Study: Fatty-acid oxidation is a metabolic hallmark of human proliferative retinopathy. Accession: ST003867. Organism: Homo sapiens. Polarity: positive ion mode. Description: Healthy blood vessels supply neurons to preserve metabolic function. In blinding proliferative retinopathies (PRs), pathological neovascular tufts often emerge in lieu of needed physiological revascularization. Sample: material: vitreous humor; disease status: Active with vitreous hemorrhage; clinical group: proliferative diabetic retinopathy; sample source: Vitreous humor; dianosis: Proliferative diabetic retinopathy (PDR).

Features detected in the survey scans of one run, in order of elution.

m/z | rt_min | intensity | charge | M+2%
163.112 | 2.06 | 4.7e5 | - | -
207.138 | 2.06 | 4.6e5 | - | -
377.326 | 2.06 | 4.5e5 | - | -
93.070 | 2.06 | 4.4e5 | - | -
297.170 | 2.06 | 3.9e5 | - | -
306.155 | 2.06 | 3.8e5 | - | -
137.060 | 2.06 | 3.6e5 | - | -
179.143 | 2.06 | 3.6e5 | - | -
241.107 | 2.06 | 3.5e5 | - | -
166.086 | 2.06 | 3.4e5 | - | -
187.096 | 2.06 | 3.1e5 | - | -
245.138 | 2.06 | 3.1e5 | - | -
267.123 | 2.06 | 3.1e5 | - | -
326.305 | 2.06 | 3.0e5 | - | -
475.171 | 2.06 | 3.0e5 | - | -
325.201 | 2.06 | 2.7e5 | - | -
227.091 | 2.06 | 2.6e5 | - | -
309.169 | 2.06 | 2.5e5 | - | -
285.169 | 2.06 | 2.4e5 | - | -
339.180 | 2.06 | 2.3e5 | - | -
271.081 | 2.06 | 2.3e5 | - | -
327.180 | 2.06 | 2.3e5 | - | -
307.190 | 2.06 | 2.3e5 | - | -
295.190 | 2.06 | 2.2e5 | - | -
353.196 | 2.06 | 2.1e5 | - | -
329.149 | 2.06 | 2.0e5 | - | -
312.253 | 2.06 | 2.0e5 | - | -
309.206 | 2.06 | 2.0e5 | - | -
370.331 | 2.06 | 1.9e5 | - | -
255.113 | 2.06 | 1.9e5 | - | -
263.164 | 2.06 | 1.8e5 | - | -
271.118 | 2.06 | 1.8e5 | - | -
371.206 | 2.06 | 1.5e5 | - | -
203.143 | 2.06 | 1.5e5 | - | -
147.080 | 2.06 | 1.3e5 | - | -
247.108 | 2.06 | 1.8e6 | - | -
212.164 | 2.06 | 1.7e6 | - | -
526.431 | 2.06 | 1.6e6 | 1 | -
183.078 | 2.06 | 1.5e6 | - | -
95.085 | 2.06 | 1.4e6 | - | -
482.405 | 2.06 | 1.4e6 | - | -
181.026 | 2.06 | 1.1e6 | - | -
301.118 | 2.06 | 1.1e6 | - | -
424.363 | 2.06 | 1.1e6 | - | -
101.060 | 2.06 | 1.0e6 | - | -
125.060 | 2.06 | 1.0e6 | - | -
468.389 | 2.06 | 9.7e5 | - | -
438.379 | 2.06 | 9.6e5 | - | -
380.337 | 2.06 | 8.8e5 | - | -
540.447 | 2.06 | 8.7e5 | 1 | -
233.190 | 2.06 | 8.7e5 | - | -
193.122 | 2.06 | 8.7e5 | - | -
296.258 | 2.06 | 8.5e5 | - | -
363.310 | 2.06 | 8.3e5 | - | -
211.133 | 2.06 | 8.3e5 | 1 | -
254.211 | 2.06 | 7.7e5 | - | -
107.070 | 2.06 | 7.7e5 | - | -
372.347 | 2.06 | 7.2e5 | - | -
363.216 | 2.06 | 7.2e5 | - | -
225.112 | 2.06 | 7.0e5 | - | -
348.056 | 2.06 | 6.7e5 | - | -
135.117 | 2.06 | 6.7e5 | - | -
269.138 | 2.06 | 6.7e5 | - | -
244.004 | 2.06 | 6.7e5 | - | -
496.421 | 2.06 | 6.2e5 | - | -
294.243 | 2.06 | 6.1e5 | - | -
243.123 | 2.06 | 5.9e5 | - | -
151.075 | 2.06 | 5.9e5 | - | -
185.081 | 2.06 | 5.6e5 | - | -
302.102 | 2.06 | 5.5e5 | - | -
199.096 | 2.06 | 5.5e5 | - | -
328.321 | 2.06 | 5.5e5 | - | -
251.164 | 2.06 | 5.4e5 | - | -
81.070 | 2.06 | 5.4e5 | - | -
133.101 | 2.06 | 5.4e5 | - | -
89.060 | 2.06 | 5.3e5 | - | -
258.206 | 2.06 | 4.9e5 | - | -
177.127 | 2.06 | 4.8e5 | - | -
183.138 | 2.06 | 4.7e5 | - | -
263.237 | 2.06 | 4.7e5 | - | -
147.117 | 2.06 | 4.7e5 | - | -
191.106 | 2.06 | 4.6e5 | - | -
161.096 | 2.06 | 4.2e5 | - | -
301.089 | 2.06 | 4.2e5 | - | -
155.047 | 2.06 | 4.1e5 | - | -
149.132 | 2.06 | 4.1e5 | - | -
207.101 | 2.06 | 4.1e5 | - | -
299.139 | 2.06 | 4.0e5 | - | -
161.132 | 2.06 | 3.9e5 | - | -
85.065 | 2.06 | 3.8e5 | - | -
253.162 | 2.06 | 3.8e5 | - | -
246.001 | 2.06 | 3.8e5 | - | -
218.154 | 2.06 | 3.8e5 | - | -
265.143 | 2.06 | 3.7e5 | - | -
257.138 | 2.06 | 3.7e5 | - | -
383.093 | 2.06 | 3.7e5 | - | -
330.045 | 2.06 | 3.7e5 | - | -
235.133 | 2.06 | 3.6e5 | - | -
240.196 | 2.06 | 3.5e5 | - | -
350.217 | 2.06 | 3.5e5 | - | -
415.316 | 2.06 | 3.4e5 | - | -
205.122 | 2.06 | 3.3e5 | - | -
177.091 | 2.06 | 3.3e5 | - | -
281.175 | 2.06 | 3.3e5 | - | -
83.049 | 2.06 | 3.2e5 | - | -
268.227 | 2.06 | 3.2e5 | - | -
129.091 | 2.06 | 3.2e5 | - | -
182.081 | 2.06 | 3.2e5 | - | -
242.175 | 2.06 | 3.2e5 | - | -
272.222 | 2.06 | 3.1e5 | - | -
229.180 | 2.06 | 3.1e5 | - | -
159.117 | 2.06 | 3.1e5 | - | -
452.394 | 2.06 | 3.1e5 | - | -
285.133 | 2.06 | 3.1e5 | - | -
210.185 | 2.06 | 3.0e5 | - | -
283.078 | 2.06 | 3.0e5 | - | -
323.185 | 2.06 | 2.9e5 | - | -
221.117 | 2.06 | 2.9e5 | - | -
300.289 | 2.06 | 2.9e5 | - | -
295.154 | 2.06 | 2.8e5 | - | -
95.049 | 2.06 | 2.8e5 | - | -
265.180 | 2.06 | 2.8e5 | - | -
397.310 | 2.06 | 2.8e5 | - | -
184.169 | 2.06 | 2.7e5 | - | -
151.148 | 2.06 | 2.7e5 | - | -
233.153 | 2.06 | 2.7e5 | - | -
223.096 | 2.06 | 2.7e5 | - | -
219.138 | 2.06 | 2.6e5 | - | -
83.085 | 2.06 | 2.6e5 | - | -
143.107 | 2.06 | 2.6e5 | - | -
210.149 | 2.06 | 2.5e5 | - | -
186.149 | 2.06 | 2.5e5 | - | -
313.165 | 2.06 | 2.5e5 | - | -
144.138 | 2.06 | 2.4e5 | - | -
113.096 | 2.06 | 2.4e5 | - | -
143.081 | 2.06 | 2.3e5 | - | -
364.196 | 2.06 | 2.3e5 | - | -
189.091 | 2.06 | 2.3e5 | - | -
186.185 | 2.06 | 2.2e5 | - | -
311.149 | 2.06 | 2.2e5 | - | -
292.227 | 2.06 | 2.2e5 | - | -
189.127 | 2.06 | 2.1e5 | - | -
198.053 | 2.06 | 2.1e5 | - | -
167.143 | 2.06 | 2.1e5 | - | -
293.175 | 2.06 | 2.1e5 | - | -
361.139 | 2.06 | 2.1e5 | - | -
325.164 | 2.06 | 2.0e5 | - | -
199.133 | 2.06 | 2.0e5 | - | -
252.030 | 2.06 | 2.0e5 | - | -
233.117 | 2.06 | 1.9e5 | - | -
239.200 | 2.06 | 1.9e5 | - | -
179.064 | 2.06 | 1.6e5 | - | -
85.028 | 2.06 | 1.6e5 | - | -
259.118 | 2.06 | 1.5e5 | - | -
264.144 | 2.06 | 1.4e5 | - | -
245.102 | 2.06 | 1.4e5 | - | -
110.060 | 2.07 | 1.8e6 | - | -
242.211 | 2.07 | 1.3e6 | - | -
200.164 | 2.07 | 1.1e6 | - | -
185.030 | 2.07 | 1.1e6 | - | -
570.457 | 2.07 | 1.0e6 | 1 | -
198.149 | 2.07 | 9.4e5 | - | -
584.473 | 2.07 | 7.0e5 | 1 | -
99.080 | 2.07 | 6.1e5 | - | -
614.484 | 2.07 | 5.7e5 | - | -
512.416 | 2.07 | 5.7e5 | - | -
149.096 | 2.07 | 4.6e5 | - | -
230.175 | 2.07 | 4.4e5 | - | -
129.066 | 2.07 | 4.3e5 | - | -
153.067 | 2.07 | 4.0e5 | - | -
370.083 | 2.07 | 3.9e5 | - | -
628.499 | 2.07 | 3.4e5 | - | -
556.442 | 2.07 | 3.4e5 | - | -
283.175 | 2.07 | 3.3e5 | - | -
142.025 | 2.07 | 3.3e5 | - | -
184.133 | 2.07 | 3.2e5 | - | -
152.284 | 2.07 | 2.9e5 | - | -
76.039 | 2.07 | 2.8e5 | - | -
223.115 | 2.07 | 2.5e5 | - | -
160.023 | 2.07 | 2.5e5 | - | -
197.081 | 2.07 | 2.5e5 | - | -
216.159 | 2.07 | 2.3e5 | - | -
116.071 | 2.07 | 2.2e5 | - | -
100.112 | 2.07 | 2.1e5 | - | -
156.984 | 2.07 | 2.1e5 | - | -
71.049 | 2.07 | 2.1e5 | - | -
205.086 | 2.07 | 2.0e5 | - | -
216.196 | 2.07 | 1.9e5 | - | -
179.070 | 2.07 | 1.7e5 | - | -
151.858 | 2.07 | 1.7e5 | - | -
116.107 | 2.07 | 1.7e5 | - | -
231.122 | 2.07 | 1.6e5 | - | -
192.050 | 2.08 | 7.2e5 | - | -
207.059 | 2.08 | 5.9e5 | - | -
174.040 | 2.08 | 5.5e5 | - | -
600.468 | 2.08 | 1.7e5 | - | -
300.051 | 2.08 | 1.6e5 | - | -
147.076 | 2.08 | 1.6e5 | - | -
215.088 | 2.08 | 1.5e5 | - | -
186.076 | 2.08 | 1.2e5 | - | -
73.065 | 2.09 | 5.3e5 | - | -
550.628 | 2.09 | 2.7e5 | - | -
130.159 | 2.09 | 2.4e5 | - | -
72.081 | 2.09 | 1.9e5 | - | -
204.087 | 2.09 | 1.4e5 | - | -
230.140 | 2.10 | 4.6e5 | - | -
215.089 | 2.10 | 1.8e5 | - | -
217.089 | 2.10 | 1.3e5 | - | -
206.066 | 2.11 | 3.8e5 | - | -
184.046 | 2.11 | 3.6e5 | - | -
80.948 | 2.11 | 3.3e5 | - | -
159.030 | 2.11 | 3.2e5 | - | -
156.102 | 2.11 | 2.2e5 | - | -
131.107 | 2.11 | 2.1e5 | - | -
229.082 | 2.11 | 1.6e5 | - | -
214.084 | 2.11 | 1.5e5 | - | -
344.228 | 2.11 | 1.4e5 | - | -
194.085 | 2.11 | 1.2e5 | - | -
94.065 | 2.11 | 1.2e5 | - | -
188.066 | 2.12 | 1.8e6 | 1 | -
141.041 | 2.12 | 6.9e5 | - | -
262.180 | 2.12 | 3.0e5 | - | -
181.053 | 2.12 | 1.3e5 | - | -
104.107 | 2.12 | 1.3e5 | - | -
142.004 | 2.12 | 1.2e5 | - | -
231.072 | 2.13 | 1.3e6 | 1 | -
174.051 | 2.13 | 2.3e5 | - | -
216.096 | 2.13 | 1.4e5 | - | -
207.159 | 2.13 | 5.3e5 | 1 | -
300.202 | 2.13 | 1.7e5 | - | -
444.056 | 2.13 | 1.4e5 | - | -
214.085 | 2.13 | 1.3e5 | - | -
338.050 | 2.14 | 3.2e5 | - | -
340.047 | 2.14 | 2.5e5 | - | -
446.053 | 2.14 | 1.6e5 | - | -
177.043 | 2.14 | 1.3e5 | - | -
74.096 | 2.15 | 1.3e6 | - | -
336.053 | 2.15 | 1.6e5 | - | -
307.096 | 2.16 | 1.7e5 | - | -
460.269 | 2.17 | 4.0e5 | 1 | -
536.165 | 2.19 | 1.3e5 | 1 | 26
123.092 | 2.19 | 7.4e5 | - | -
85.076 | 2.26 | 3.0e5 | - | -
369.351 | 2.29 | 1.6e6 | 1 | -
85.076 | 2.33 | 5.3e5 | - | -
81.045 | 2.33 | 2.0e5 | - | -
264.144 | 2.33 | 2.4e5 | 1 | -
149.027 | 2.35 | 1.7e5 | - | -
453.167 | 2.40 | 1.5e5 | 1 | -
170.096 | 2.40 | 1.5e5 | - | -
120.044 | 2.41 | 6.9e5 | - | -
195.076 | 2.41 | 4.4e5 | 1 | -
125.090 | 2.42 | 9.4e5 | - | -
338.342 | 2.42 | 8.1e5 | 1 | -
110.071 | 2.42 | 3.5e5 | - | -
111.020 | 2.42 | 2.3e5 | - | -
158.154 | 2.43 | 1.0e6 | 1 | -
251.048 | 2.43 | 1.6e5 | - | -
223.096 | 2.43 | 1.4e5 | - | -
217.107 | 2.44 | 8.5e5 | - | -
205.043 | 2.44 | 6.1e5 | 1 | -
183.078 | 2.44 | 5.6e5 | - | -
200.201 | 2.44 | 5.1e5 | - | -
363.310 | 2.44 | 4.1e5 | - | -
336.326 | 2.44 | 4.0e5 | 1 | -
380.337 | 2.44 | 3.8e5 | - | -
315.134 | 2.44 | 3.6e5 | 1 | -
155.070 | 2.44 | 2.8e5 | - | -
583.255 | 2.44 | 2.4e5 | - | -
137.060 | 2.44 | 2.2e5 | - | -
241.107 | 2.44 | 2.1e5 | - | -
394.352 | 2.44 | 2.1e5 | - | -
143.070 | 2.44 | 2.0e5 | - | -
473.281 | 2.44 | 2.0e5 | - | -
155.047 | 2.44 | 1.8e5 | - | -
352.321 | 2.44 | 1.7e5 | - | -
377.326 | 2.44 | 1.6e5 | - | -
375.155 | 2.44 | 1.2e5 | - | -
235.133 | 2.44 | 1.2e5 | - | -
256.227 | 2.45 | 1.9e6 | 1 | -
243.123 | 2.45 | 1.3e6 | 1 | -
185.030 | 2.45 | 1.2e6 | - | -
357.279 | 2.45 | 1.1e6 | 1 | -
123.080 | 2.45 | 9.8e5 | 1 | -
280.263 | 2.45 | 7.2e5 | 1 | -
298.274 | 2.45 | 6.5e5 | 1 | -
95.085 | 2.45 | 5.4e5 | - | -
172.169 | 2.45 | 5.4e5 | - | -
254.211 | 2.45 | 5.1e5 | - | -
225.112 | 2.45 | 5.0e5 | 1 | -
242.211 | 2.45 | 4.8e5 | - | -
475.297 | 2.45 | 4.5e5 | - | -
372.347 | 2.45 | 4.4e5 | - | -
261.133 | 2.45 | 3.9e5 | - | -
233.190 | 2.45 | 3.5e5 | - | -
273.253 | 2.45 | 3.4e5 | - | -
121.101 | 2.45 | 3.3e5 | - | -
208.060 | 2.45 | 2.8e5 | - | -
229.180 | 2.45 | 2.7e5 | - | -
232.190 | 2.45 | 2.7e5 | - | -
179.107 | 2.45 | 2.7e5 | - | -
278.160 | 2.45 | 2.6e5 | - | -
447.310 | 2.45 | 2.6e5 | - | -
354.336 | 2.45 | 2.5e5 | - | -
81.070 | 2.45 | 2.5e5 | - | -
133.101 | 2.45 | 2.4e5 | - | -
151.148 | 2.45 | 2.4e5 | - | -
250.178 | 2.45 | 2.3e5 | - | -
240.196 | 2.45 | 2.3e5 | - | -
135.117 | 2.45 | 2.2e5 | - | -
272.222 | 2.45 | 2.2e5 | - | -
258.206 | 2.45 | 2.2e5 | - | -
161.096 | 2.45 | 2.0e5 | - | -
149.132 | 2.45 | 2.0e5 | - | -
129.091 | 2.45 | 1.9e5 | - | -
197.081 | 2.45 | 1.9e5 | - | -
296.258 | 2.45 | 1.9e5 | - | -
268.227 | 2.45 | 1.8e5 | - | -
328.321 | 2.45 | 1.7e5 | - | -
179.143 | 2.45 | 1.6e5 | - | -
83.085 | 2.45 | 1.6e5 | - | -
97.101 | 2.45 | 1.6e5 | - | -
171.101 | 2.45 | 1.5e5 | - | -
317.113 | 2.45 | 1.4e5 | - | -
239.200 | 2.45 | 1.4e5 | - | -
251.128 | 2.45 | 1.4e5 | - | -
182.962 | 2.45 | 1.4e5 | - | -
253.143 | 2.45 | 1.3e5 | - | -
184.169 | 2.45 | 1.3e5 | - | -
452.394 | 2.45 | 1.3e5 | - | -
156.138 | 2.45 | 1.2e5 | - | -
285.133 | 2.45 | 1.2e5 | - | -
361.070 | 2.45 | 1.2e5 | - | -
214.180 | 2.46 | 8.2e5 | 1 | -
207.101 | 2.46 | 3.8e5 | - | -
144.138 | 2.46 | 3.3e5 | - | -
208.169 | 2.46 | 3.0e5 | - | -
300.051 | 2.46 | 2.7e5 | - | -
300.290 | 2.46 | 2.2e5 | - | -
180.174 | 2.46 | 2.2e5 | - | -
123.117 | 2.46 | 2.0e5 | - | -
195.138 | 2.46 | 2.0e5 | - | -
189.091 | 2.46 | 1.7e5 | - | -
289.248 | 2.46 | 1.5e5 | - | -
197.154 | 2.46 | 1.4e5 | - | -
227.164 | 2.46 | 1.4e5 | - | -
294.242 | 2.46 | 1.2e5 | - | -
188.066 | 2.47 | 1.5e6 | 1 | -
231.072 | 2.47 | 1.2e6 | - | -
156.040 | 2.47 | 9.1e5 | - | -
209.153 | 2.47 | 4.0e5 | - | -
223.027 | 2.47 | 2.3e5 | - | -
147.117 | 2.47 | 1.9e5 | - | -
116.107 | 2.47 | 1.6e5 | - | -
200.164 | 2.47 | 1.4e6 | 1 | -
230.175 | 2.47 | 4.1e5 | 1 | -
183.138 | 2.47 | 3.1e5 | - | -
165.127 | 2.47 | 2.0e5 | - | -
203.091 | 2.47 | 1.4e5 | - | -
212.164 | 2.48 | 1.5e6 | 1 | -
73.065 | 2.48 | 9.8e5 | 1 | -
218.154 | 2.48 | 5.2e5 | 1 | -
131.107 | 2.48 | 3.5e5 | - | -
194.084 | 2.48 | 1.7e5 | - | -
207.159 | 2.49 | 1.2e6 | 1 | -
124.043 | 2.49 | 1.6e5 | - | -
174.051 | 2.50 | 4.7e5 | - | -
438.379 | 2.50 | 2.6e5 | - | -
217.057 | 2.50 | 1.8e5 | - | -
149.117 | 2.50 | 1.4e5 | - | -
192.050 | 2.51 | 3.2e5 | - | -
223.115 | 2.51 | 1.6e5 | - | -
160.097 | 2.52 | 1.4e5 | - | -
198.149 | 2.53 | 1.0e6 | 1 | -
216.159 | 2.53 | 1.4e5 | - | -
156.102 | 2.54 | 3.8e5 | - | -
424.363 | 2.54 | 3.2e5 | 1 | -
242.175 | 2.54 | 1.7e5 | - | -
348.056 | 2.55 | 1.8e5 | - | -
210.061 | 2.55 | 1.2e5 | - | -
366.067 | 2.56 | 5.2e5 | 1 | -
384.077 | 2.56 | 3.4e5 | 1 | -
102.091 | 2.57 | 4.0e5 | - | -
137.096 | 2.59 | 4.1e5 | - | -
173.117 | 2.59 | 3.5e5 | 1 | -
184.133 | 2.59 | 2.9e5 | - | -
174.040 | 2.59 | 2.1e5 | - | -
85.076 | 2.60 | 6.0e5 | - | -
163.042 | 2.60 | 2.1e5 | - | -
110.071 | 2.60 | 1.3e5 | - | -
127.112 | 2.60 | 1.2e5 | - | -
135.101 | 2.61 | 3.2e5 | - | -
181.053 | 2.62 | 6.4e5 | 1 | 5
167.020 | 2.63 | 3.8e5 | - | -
361.139 | 2.64 | 1.2e5 | - | -
223.053 | 2.66 | 4.3e5 | - | -
186.149 | 2.66 | 1.9e5 | - | -
180.065 | 2.67 | 7.0e5 | - | -
105.033 | 2.67 | 6.8e5 | - | -
123.080 | 2.67 | 3.0e5 | - | -
